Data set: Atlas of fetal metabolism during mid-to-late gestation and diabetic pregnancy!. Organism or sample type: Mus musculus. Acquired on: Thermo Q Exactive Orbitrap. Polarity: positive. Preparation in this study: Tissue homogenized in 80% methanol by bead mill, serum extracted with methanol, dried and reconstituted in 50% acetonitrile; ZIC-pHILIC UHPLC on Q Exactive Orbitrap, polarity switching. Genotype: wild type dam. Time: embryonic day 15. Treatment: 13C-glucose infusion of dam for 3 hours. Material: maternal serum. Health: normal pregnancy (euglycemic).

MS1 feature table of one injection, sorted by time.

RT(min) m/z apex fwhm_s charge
0.18 212.1282 4.9e4 44 -
0.18 167.1537 3.4e4 27 -
0.36 182.1646 4.8e3 24 -
0.41 212.1746 4.7e4 17 -
0.47 177.0852 5.7e3 21 -
0.47 209.1528 4.4e3 24 -
0.52 283.1639 5.7e3 65 -
0.52 423.2466 3.9e3 31 -
0.58 155.0809 4.3e3 20 -
0.64 212.1155 1.3e4 41 -
0.64 201.1842 4.6e3 51 -
0.69 212.1772 5.2e4 38 -
0.69 212.0745 1.2e4 41 -
0.69 118.1202 6.4e3 58 -
0.69 138.0545 4.9e3 31 -
0.69 89.0712 4.5e3 31 -
0.76 538.0101 4.5e3 17 -
0.76 265.1646 4.2e3 44 -
0.81 233.9819 5.8e3 27 -
0.81 435.0372 4.6e3 38 -
0.81 174.1482 4.2e3 24 -
0.87 210.0712 5.6e3 51 -
0.87 382.0387 5.4e3 51 -
0.87 300.9267 4.7e3 44 -
0.87 216.1950 4.7e3 48 -
0.87 255.0682 4.0e3 54 -
0.92 288.1428 5.3e3 61 -
0.92 478.0263 5.3e3 44 -
0.92 424.1838 5.0e3 31 -
0.92 211.0663 4.8e3 30 -
0.92 231.0496 4.5e3 34 -
0.98 335.1561 6.4e3 61 -
0.98 261.1583 5.6e3 54 -
0.98 359.1204 5.5e3 58 -
0.98 460.0330 4.5e3 45 -
0.98 399.2105 4.4e3 44 -
0.98 149.0592 4.0e3 34 -
1.04 212.0633 3.8e4 27 1
1.04 262.1230 5.0e3 58 -
1.04 645.1234 4.9e3 51 -
1.09 212.0607 5.9e4 51 -
1.09 212.1309 2.7e4 27 -
1.09 91.0545 6.5e3 65 -
1.09 207.1330 5.6e3 48 -
1.09 147.0799 5.3e3 48 -
1.15 212.1735 4.2e4 34 -
1.15 212.0100 3.9e4 17 -
1.15 175.1184 4.9e3 44 -
1.15 143.0698 4.3e3 14 -
1.21 371.3138 4.7e3 34 -
1.21 251.1264 4.6e3 37 -
1.42 491.7942 2.8e5 12 -
1.47 87.0626 2.8e5 17 -
1.51 83.0841 2.6e5 19 -
1.51 87.3990 2.4e5 25 -
1.56 92.8438 2.5e5 14 -
1.61 121.0634 2.9e5 11 -
1.65 163.1475 2.4e5 28 -
1.65 135.1162 2.3e5 39 -
1.70 121.1009 2.1e5 28 -
1.74 240.2312 2.3e5 25 -
1.79 169.0853 2.8e5 25 -
1.84 283.2181 2.5e5 14 -
1.84 191.1635 2.2e5 22 -
1.84 169.1216 1.6e5 22 -
1.88 350.2054 2.7e5 17 -
1.93 250.1643 2.6e5 14 -
1.93 188.1640 2.5e5 17 -
1.93 117.0909 2.3e5 11 -
1.97 179.0631 2.7e5 20 -
1.97 111.1167 2.6e5 8 -
1.97 186.1119 2.3e5 22 -
1.97 568.5785 1.9e5 17 -
2.02 318.1896 2.8e5 17 -
2.02 140.1065 2.0e5 26 -
2.02 299.2454 1.3e5 15 -
2.11 585.5299 2.8e5 27 1
2.11 546.3513 1.6e5 33 -
2.11 328.3393 1.5e5 36 -
2.11 194.1169 1.1e5 333 -
2.11 172.1085 8.8e4 27 -
2.11 234.1329 8.6e4 99 -
2.16 247.0529 1.3e5 21 -
2.16 202.1067 9.8e4 27 -
2.16 144.1014 7.7e4 46 -
2.21 222.0517 2.3e5 27 -
2.21 156.1015 2.1e5 49 -
2.21 714.6148 1.5e5 42 -
2.21 143.0810 1.1e5 34 -
2.21 149.1167 1.0e5 157 -
2.21 439.3514 8.9e4 37 -
2.21 278.1589 8.7e4 15 -
2.21 896.7653 8.1e4 27 -
2.21 245.0370 8.0e4 27 -
2.26 100.0759 2.6e5 37 -
2.26 116.0705 1.1e5 74 -
2.26 898.7803 8.8e4 34 -
2.26 691.6183 8.5e4 21 -
2.26 433.3293 8.2e4 141 -
2.26 276.1449 6.0e4 31 -
